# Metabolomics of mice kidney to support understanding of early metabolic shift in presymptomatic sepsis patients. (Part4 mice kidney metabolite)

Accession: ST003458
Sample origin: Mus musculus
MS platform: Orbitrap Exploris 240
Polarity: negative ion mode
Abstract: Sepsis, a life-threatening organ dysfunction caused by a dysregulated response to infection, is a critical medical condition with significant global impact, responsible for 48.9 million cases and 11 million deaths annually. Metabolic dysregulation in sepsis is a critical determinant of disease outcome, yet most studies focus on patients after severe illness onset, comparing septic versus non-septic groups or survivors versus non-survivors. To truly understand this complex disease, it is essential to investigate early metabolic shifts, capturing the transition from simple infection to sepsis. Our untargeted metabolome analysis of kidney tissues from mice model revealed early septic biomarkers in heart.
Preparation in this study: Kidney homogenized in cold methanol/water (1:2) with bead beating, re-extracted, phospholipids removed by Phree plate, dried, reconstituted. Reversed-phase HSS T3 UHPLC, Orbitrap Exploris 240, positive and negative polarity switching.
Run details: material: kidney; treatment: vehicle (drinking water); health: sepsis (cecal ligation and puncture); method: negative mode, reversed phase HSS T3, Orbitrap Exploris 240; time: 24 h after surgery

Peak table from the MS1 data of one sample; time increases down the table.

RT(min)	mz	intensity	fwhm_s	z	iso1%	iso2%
4.04	283.077	1.0e5	4	-	-	-
4.04	378.229	9.9e4	3	-	-	-
4.04	128.878	7.8e4	7	-	-	-
4.04	427.183	6.9e4	3	-	-	-
4.05	379.218	3.6e5	3	-	-	-
4.05	187.109	2.6e5	5	1	10	-
4.05	425.223	2.1e5	3	-	-	-
4.05	160.842	1.7e5	8	-	-	-
4.05	493.211	9.6e4	4	-	-	-
4.05	343.031	8.3e4	6	-	-	-
4.05	378.212	8.2e4	3	-	-	-
4.06	284.066	2.4e5	5	-	-	-
4.06	170.871	7.8e4	82	-	-	-
4.07	155.874	1.2e5	13	-	-	-
4.07	157.872	9.0e4	13	-	-	-
4.07	136.863	6.7e4	12	-	-	-
4.09	123.902	1.8e5	14	-	-	-
4.10	207.837	4.5e5	6	-	-	-
4.10	205.840	4.3e5	5	-	-	-
4.10	161.850	1.9e5	5	-	-	-
4.10	219.863	1.8e5	5	-	-	-
4.10	238.875	1.4e5	6	-	-	-
4.10	133.907	1.4e5	40	-	-	-
4.10	223.902	1.4e5	6	-	-	-
4.10	189.871	1.1e5	6	-	-	-
4.10	123.878	8.6e4	7	-	-	-
4.10	102.934	7.4e4	87	-	-	-
4.10	656.715	7.1e4	6	-	-	-
4.10	141.913	6.7e4	78	-	-	-
4.12	187.874	1.8e5	6	-	-	-
4.12	163.847	1.7e5	6	-	-	-
4.12	209.834	1.3e5	6	-	-	-
4.12	293.885	1.3e5	5	-	-	-
4.12	275.919	1.2e5	5	-	-	-
4.12	303.913	1.2e5	6	-	-	-
4.12	248.904	1.1e5	6	-	-	-
4.12	219.845	1.1e5	6	-	-	-
4.12	265.890	1.1e5	5	-	-	-
4.12	144.923	9.8e4	6	-	-	-
4.12	213.873	9.7e4	5	-	-	-
4.12	252.916	8.3e4	6	-	-	-
4.12	210.879	7.6e4	5	-	-	-
4.12	228.846	7.3e4	5	-	-	-
4.13	129.936	2.7e5	5	-	-	-
4.13	352.853	6.8e4	6	-	-	-
4.14	101.941	2.2e5	119	-	-	-
4.15	342.997	3.0e5	3	-	-	-
4.15	143.935	1.6e5	42	-	-	-
4.15	389.002	1.4e5	3	-	-	-
4.15	213.918	9.7e4	4	-	-	-
4.15	332.968	9.5e4	3	-	-	-
4.15	146.931	6.7e4	23	-	-	-
4.16	264.981	3.6e5	7	-	-	-
4.16	166.051	2.6e5	6	1	8	-
4.16	321.015	2.3e5	7	-	-	-
4.16	596.882	1.3e5	4	1	30	-
4.16	370.161	1.2e5	6	1	18	-
4.16	266.978	1.1e5	7	-	-	-
4.16	287.987	9.0e4	7	-	-	-
4.16	256.949	7.7e4	8	-	-	-
4.16	416.167	7.6e4	5	-	-	-
4.18	433.948	4.6e5	7	1	25	7
4.18	273.014	1.3e5	7	-	-	-
4.18	523.032	7.1e4	7	-	-	-
4.19	220.991	3.3e5	5	1	4	36
4.19	317.021	1.5e5	4	1	19	13
4.19	103.920	1.3e5	7	-	-	-
4.19	213.010	1.2e5	5	-	-	-
4.19	89.941	1.0e5	5	-	-	-
4.19	387.943	9.6e4	7	1	25	-
4.19	608.121	9.5e4	5	-	-	-
4.19	377.089	9.5e4	6	-	-	-
4.19	373.076	8.3e4	6	1	19	-
4.19	369.114	8.0e4	4	-	-	-
4.19	767.060	7.9e4	4	1	42	-
4.19	232.028	7.7e4	5	-	-	-
4.19	396.076	7.1e4	5	1	24	46
4.20	265.989	5.3e5	5	1	10	32
4.20	350.070	4.7e5	5	1	20	30
4.20	576.283	4.2e5	3	1	27	5
4.20	284.025	4.2e5	5	1	10	6
4.20	358.103	3.7e5	5	1	16	-
4.20	852.299	2.9e5	4	1	36	11
4.20	377.151	2.4e5	4	1	17	-
4.20	559.181	2.4e5	5	1	27	-
4.20	519.038	1.8e5	4	1	31	9
4.20	363.107	1.6e5	5	1	15	36
4.20	481.165	1.5e5	4	-	-	-
4.20	255.960	1.5e5	5	-	-	-
4.20	130.087	1.4e5	5	-	-	-
4.20	306.080	1.4e5	5	-	-	-
4.20	257.957	1.0e5	5	-	-	-
4.20	489.198	1.0e5	4	-	-	-
4.20	462.240	1.0e5	3	1	25	-
4.20	248.023	9.6e4	5	-	-	-
4.20	937.388	9.4e4	4	1	52	-
4.20	508.184	9.3e4	4	1	23	-
4.20	314.114	9.3e4	5	-	-	-
4.20	229.024	8.8e4	5	-	-	-
4.20	219.983	8.8e4	5	-	-	-
4.20	507.037	7.9e4	5	1	23	27
4.20	319.036	7.6e4	6	-	-	-
4.20	401.198	7.3e4	4	-	-	-
4.20	256.031	7.1e4	5	-	-	-
4.20	443.193	6.9e4	4	-	-	-
4.21	404.109	1.6e5	5	1	21	-
4.21	403.087	1.4e5	3	1	21	-
4.21	681.971	1.3e5	7	1	35	-
4.21	87.925	1.1e5	6	-	-	-
4.21	421.948	8.8e4	7	-	-	-
4.21	274.023	7.2e4	4	-	-	-
4.22	474.092	4.9e5	7	1	18	-
4.22	219.081	2.7e5	3	-	-	-
4.22	235.076	1.5e5	4	-	-	-
4.22	317.998	1.1e5	4	-	-	-
4.22	419.082	7.0e4	5	-	-	-
4.23	428.086	3.4e5	7	1	23	-
4.23	254.952	1.3e5	8	-	-	-
4.23	307.969	7.9e4	5	-	-	-
4.23	464.063	7.8e4	7	-	-	-
4.23	392.945	7.7e4	7	-	-	-
4.24	127.870	2.5e5	7	-	-	-
4.24	389.003	1.3e5	4	-	-	-
4.24	447.131	1.1e5	3	-	-	-
4.24	205.840	8.8e4	4	-	-	-
4.24	207.837	8.4e4	3	-	-	-
4.24	213.918	7.7e4	5	-	-	-
4.25	352.013	9.1e4	5	1	10	25
4.26	362.042	9.4e4	4	1	20	-
4.26	341.984	9.2e4	3	-	-	-
4.28	130.051	2.0e5	3	-	-	-
4.28	233.930	1.6e5	11	-	-	-
4.28	136.028	1.5e5	3	-	-	-
4.28	360.062	1.4e5	3	1	18	-
4.28	365.043	1.0e5	3	-	-	-
4.28	380.886	7.0e4	5	-	-	-
4.29	274.973	2.9e5	3	1	7	-
4.29	234.956	2.9e5	4	-	-	-
4.29	279.954	2.2e5	4	-	-	-
4.29	239.903	1.5e5	9	-	-	-
4.29	325.959	1.4e5	3	-	-	-
4.29	264.945	1.1e5	4	-	-	-
4.29	236.930	1.1e5	10	-	-	-
4.29	516.925	8.4e4	3	-	-	-
4.30	257.914	6.8e4	10	-	-	-
4.31	286.188	3.7e5	3	1	13	-
4.31	261.942	1.5e5	3	-	-	-
4.31	73.030	1.1e5	4	-	-	-
4.32	241.884	2.5e5	3	-	-	-
4.32	251.913	1.8e5	3	-	-	-
4.32	243.881	1.3e5	3	-	-	-
4.33	157.014	2.6e5	3	1	9	-
4.33	234.927	7.0e4	5	-	-	-
4.35	162.839	1.9e5	6	-	-	-
4.35	229.874	1.7e5	8	-	-	-
4.35	221.842	1.0e5	6	-	-	-
4.36	207.837	3.0e5	5	-	-	-
4.36	160.842	2.1e5	6	-	-	-
4.36	219.845	1.6e5	6	-	-	-
4.36	161.850	1.3e5	4	-	-	-
4.36	163.847	1.2e5	5	-	-	-
4.36	238.875	1.1e5	6	-	-	-
4.36	209.834	1.1e5	4	-	-	-
4.36	219.863	1.1e5	5	-	-	-
4.36	180.900	9.9e4	5	-	-	-
4.36	199.899	9.2e4	9	-	-	-
4.36	153.913	8.5e4	8	-	-	-
4.36	352.100	8.2e4	3	-	-	-
4.36	148.879	7.5e4	6	-	-	-
4.36	187.874	7.2e4	5	-	-	-
4.36	275.919	7.0e4	8	-	-	-
4.36	255.822	6.7e4	6	-	-	-
4.37	205.840	3.2e5	5	-	-	-
4.37	197.902	3.1e5	9	-	-	-
4.37	129.936	2.3e5	6	-	-	-
4.37	303.914	1.1e5	8	-	-	-
4.37	293.885	1.0e5	6	-	-	-
4.37	129.867	1.0e5	5	-	-	-
4.37	223.902	9.8e4	9	-	-	-
4.37	511.793	9.6e4	6	1	21	-
4.37	173.926	9.5e4	6	-	-	-
4.37	248.904	9.3e4	9	-	-	-
4.37	197.808	8.8e4	5	-	-	-
4.37	465.787	8.2e4	6	-	-	-
4.37	359.098	8.1e4	2	-	-	-
4.37	257.819	7.8e4	6	-	-	-
4.37	144.923	7.8e4	6	-	-	-
4.37	133.907	7.5e4	10	-	-	-
4.37	195.811	7.2e4	4	-	-	-
4.38	395.241	1.5e5	3	-	-	-
4.38	306.955	1.5e5	3	-	-	-
4.38	270.978	1.2e5	3	-	-	-
4.38	137.036	8.7e4	3	-	-	-
4.39	315.204	1.9e5	3	-	-	-
4.39	341.984	1.8e5	3	-	-	-
4.39	362.042	1.5e5	3	-	-	-
4.39	352.013	1.4e5	3	-	-	-
4.39	343.981	1.2e5	3	-	-	-
4.39	343.994	1.0e5	39	-	-	-
4.39	332.060	6.7e4	3	-	-	-
